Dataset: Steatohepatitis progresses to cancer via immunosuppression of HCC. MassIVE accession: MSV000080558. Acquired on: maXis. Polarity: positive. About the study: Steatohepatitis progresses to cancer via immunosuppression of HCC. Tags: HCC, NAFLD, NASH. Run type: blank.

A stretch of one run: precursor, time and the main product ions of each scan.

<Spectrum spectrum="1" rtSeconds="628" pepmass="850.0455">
<mass>227.1772 227.9247 282.1502 286.2593 297.9224 317.9388 339.3050 544.0251 675.9824 807.7960 807.9974 808.8948 809.0037 850.0452</mass>
<abundance>4.5 4.9 4.2 4.1 4.1 8.3 5.2 7.3 4.3 5.5 100.0 4.1 19.9 27.0</abundance>
</Spectrum>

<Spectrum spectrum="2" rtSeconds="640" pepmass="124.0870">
<mass>123.0559 123.0909 123.9734 124.0393 124.0865</mass>
<abundance>2.2 17.0 4.0 74.4 100.0</abundance>
</Spectrum>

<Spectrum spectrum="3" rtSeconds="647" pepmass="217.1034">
<mass>80.9500 83.0622 97.1019 116.0737 131.0627 131.0835 133.9294 135.9224 151.9459 171.9621 175.9579 192.9630 195.0178 217.1053</mass>
<abundance>12.2 7.0 5.2 6.2 4.4 4.9 10.7 6.0 9.1 9.6 3.6 4.2 4.9 100.0</abundance>
</Spectrum>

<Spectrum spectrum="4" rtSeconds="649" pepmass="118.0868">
<mass>101.0624 118.0861</mass>
<abundance>5.5 100.0</abundance>
</Spectrum>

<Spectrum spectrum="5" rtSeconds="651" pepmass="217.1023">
<mass>80.9500 123.0829 131.0034 133.9278 135.9242 159.0066 169.9476 174.9503 175.1257 176.9532 198.1005 217.1049</mass>
<abundance>31.7 11.1 5.7 14.3 9.8 12.1 6.3 8.9 7.3 10.8 6.0 100.0</abundance>
</Spectrum>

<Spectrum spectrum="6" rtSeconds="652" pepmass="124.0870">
<mass>115.9636 124.0865</mass>
<abundance>1.6 100.0</abundance>
</Spectrum>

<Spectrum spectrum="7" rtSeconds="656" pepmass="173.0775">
<mass>117.9100 126.9741 130.0642 131.0881 133.0651 133.9299 155.1029 158.1064 173.0795</mass>
<abundance>7.2 5.7 15.6 6.4 4.9 9.4 3.7 5.7 100.0</abundance>
</Spectrum>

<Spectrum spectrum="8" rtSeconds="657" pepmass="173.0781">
<mass>116.0497 126.9742 130.0532 144.1019 153.9575 154.9712 155.9727 158.0750 169.9503 173.0769</mass>
<abundance>9.3 4.8 9.3 6.6 7.9 8.7 6.6 7.7 6.1 100.0</abundance>
</Spectrum>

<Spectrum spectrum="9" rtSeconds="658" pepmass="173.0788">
<mass>120.0537 126.9901 130.0591 130.9359 131.0652 140.9503 145.0728 155.0675 173.0765</mass>
<abundance>3.4 5.9 8.9 3.6 4.3 3.4 2.8 10.8 100.0</abundance>
</Spectrum>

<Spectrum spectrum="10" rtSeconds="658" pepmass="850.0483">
<mass>175.0312 213.0524 217.0898 299.2560 354.2305 371.8969 404.7752 675.9877 676.9966 715.0119 807.6720 808.0030 809.0163 824.6039</mass>
<abundance>6.3 5.6 5.9 7.0 6.5 5.0 5.0 8.3 5.9 6.7 5.4 100.0 20.5 5.8</abundance>
</Spectrum>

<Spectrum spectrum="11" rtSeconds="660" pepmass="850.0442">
<mass>164.9211 249.9321 272.9172 319.9323 337.6892 337.9436 369.8064 451.9474 675.9745 696.0096 808.0047 809.0056 846.6719 850.0499</mass>
<abundance>6.7 7.3 6.5 7.3 6.1 6.1 5.9 6.3 10.0 5.5 100.0 17.1 6.5 51.6</abundance>
</Spectrum>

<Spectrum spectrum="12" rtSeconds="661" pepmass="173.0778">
<mass>97.1046 101.0602 125.9686 130.0563 143.9575 148.9485 148.9891 154.9578 155.9700 157.9784 167.9445 173.0768</mass>
<abundance>10.0 6.0 12.5 12.9 8.1 8.8 6.9 6.6 8.1 6.6 7.2 100.0</abundance>
</Spectrum>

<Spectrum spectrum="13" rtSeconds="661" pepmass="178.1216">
<mass>108.9608 119.0460 121.0772 135.9279 162.0900 171.9438 173.9410 178.1200</mass>
<abundance>3.0 11.2 4.3 7.8 4.5 2.4 4.3 100.0</abundance>
</Spectrum>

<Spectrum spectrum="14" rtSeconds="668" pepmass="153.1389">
<mass>135.0882 153.1378</mass>
<abundance>8.2 100.0</abundance>
</Spectrum>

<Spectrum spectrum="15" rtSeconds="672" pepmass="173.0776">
<mass>113.0768 117.9369 130.0626 133.9297 151.9428 153.9561 169.9511 173.0773</mass>
<abundance>6.8 12.2 7.1 7.4 7.7 6.4 11.9 100.0</abundance>
</Spectrum>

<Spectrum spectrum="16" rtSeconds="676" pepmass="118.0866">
<mass>103.9536 118.0867</mass>
<abundance>2.5 100.0</abundance>
</Spectrum>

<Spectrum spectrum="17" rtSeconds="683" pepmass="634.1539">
<mass>223.0426 224.0603 225.0495 287.0062 299.0749 302.0609 356.0706 358.0614 372.0996 373.0940 374.0948 447.1152 448.1401 634.1538</mass>
<abundance>7.1 6.2 7.9 14.4 6.1 6.1 9.8 7.1 8.3 12.7 14.7 9.8 6.2 100.0</abundance>
</Spectrum>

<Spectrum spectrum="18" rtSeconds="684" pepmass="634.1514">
<mass>225.0374 285.0134 299.0656 301.0473 346.9812 358.0762 359.0629 360.0289 361.0192 372.1064 373.0995 374.1003 449.0999 634.1536</mass>
<abundance>6.8 12.1 8.1 11.2 6.8 14.5 9.2 6.5 7.0 12.3 10.8 20.7 7.8 100.0</abundance>
</Spectrum>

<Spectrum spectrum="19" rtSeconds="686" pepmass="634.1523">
<mass>184.8888 209.0123 223.0676 225.0524 300.0641 301.0760 358.0788 359.0573 372.0961 373.1024 374.0966 376.1018 631.4252 634.1488</mass>
<abundance>10.3 12.4 8.5 11.5 11.0 8.3 9.6 11.5 12.8 12.8 17.7 11.5 10.1 100.0</abundance>
</Spectrum>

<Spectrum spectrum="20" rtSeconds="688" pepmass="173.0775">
<mass>104.9921 130.0573 131.0550 133.9319 143.9736 151.9355 153.9373 154.9356 155.1068 173.0777</mass>
<abundance>6.9 18.4 8.1 5.3 7.2 15.3 6.9 6.5 7.2 100.0</abundance>
</Spectrum>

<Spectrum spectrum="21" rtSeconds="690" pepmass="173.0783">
<mass>130.0571 156.1349 173.0803</mass>
<abundance>18.9 6.4 100.0</abundance>
</Spectrum>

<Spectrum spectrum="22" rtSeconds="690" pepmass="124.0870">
<mass>121.0044 124.0872</mass>
<abundance>3.5 100.0</abundance>
</Spectrum>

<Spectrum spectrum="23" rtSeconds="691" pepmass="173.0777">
<mass>126.9729 130.0603 130.9901 140.9850 145.0895 173.0781</mass>
<abundance>4.6 5.9 4.9 6.9 8.5 100.0</abundance>
</Spectrum>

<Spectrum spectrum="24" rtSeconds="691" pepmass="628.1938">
<mass>126.0548 223.0594 225.0366 281.0494 285.0076 286.0144 299.0704 300.0608 355.0709 356.0680 371.1010 372.0970 373.0863 445.1138</mass>
<abundance>13.8 76.3 25.5 28.6 27.7 21.5 26.5 20.9 54.4 16.9 100.0 25.5 19.7 21.5</abundance>
</Spectrum>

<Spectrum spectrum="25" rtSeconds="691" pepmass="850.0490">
<mass>172.0041 175.9832 320.9178 339.9467 451.9462 452.9564 675.9843 693.9869 704.4303 740.9374 807.9980 808.9984 810.0283 846.8185</mass>
<abundance>7.6 9.7 7.2 9.5 9.2 7.4 10.6 7.2 11.3 8.5 100.0 16.9 14.1 8.3</abundance>
</Spectrum>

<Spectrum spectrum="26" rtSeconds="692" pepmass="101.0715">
<mass>98.0083 101.0706</mass>
<abundance>12.3 100.0</abundance>
</Spectrum>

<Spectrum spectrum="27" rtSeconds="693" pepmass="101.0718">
<mass>98.0086 101.0714</mass>
<abundance>5.9 100.0</abundance>
</Spectrum>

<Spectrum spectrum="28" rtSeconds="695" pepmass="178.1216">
<mass>119.0482 132.1002 135.0267 135.9258 136.0955 138.0930 149.0859 153.9348 159.0495 161.0948 162.0891 178.1198</mass>
<abundance>16.3 6.0 7.8 7.3 4.7 6.0 7.3 12.2 6.5 6.0 6.7 100.0</abundance>
</Spectrum>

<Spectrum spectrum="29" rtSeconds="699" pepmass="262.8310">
<mass>116.9730 133.0718 152.9919 193.9918 194.8676 205.1290 212.8858 220.8702 233.8868 235.8581 238.8686 246.8990 261.0678 261.1310</mass>
<abundance>16.2 10.1 15.4 11.4 9.6 8.8 12.3 12.7 9.6 9.2 9.6 12.7 9.6 100.0</abundance>
</Spectrum>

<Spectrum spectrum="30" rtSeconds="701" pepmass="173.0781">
<mass>85.0385 113.0645 131.0839 136.9265 151.9424 156.0450 173.0782</mass>
<abundance>8.0 5.5 5.7 3.8 9.7 3.6 100.0</abundance>
</Spectrum>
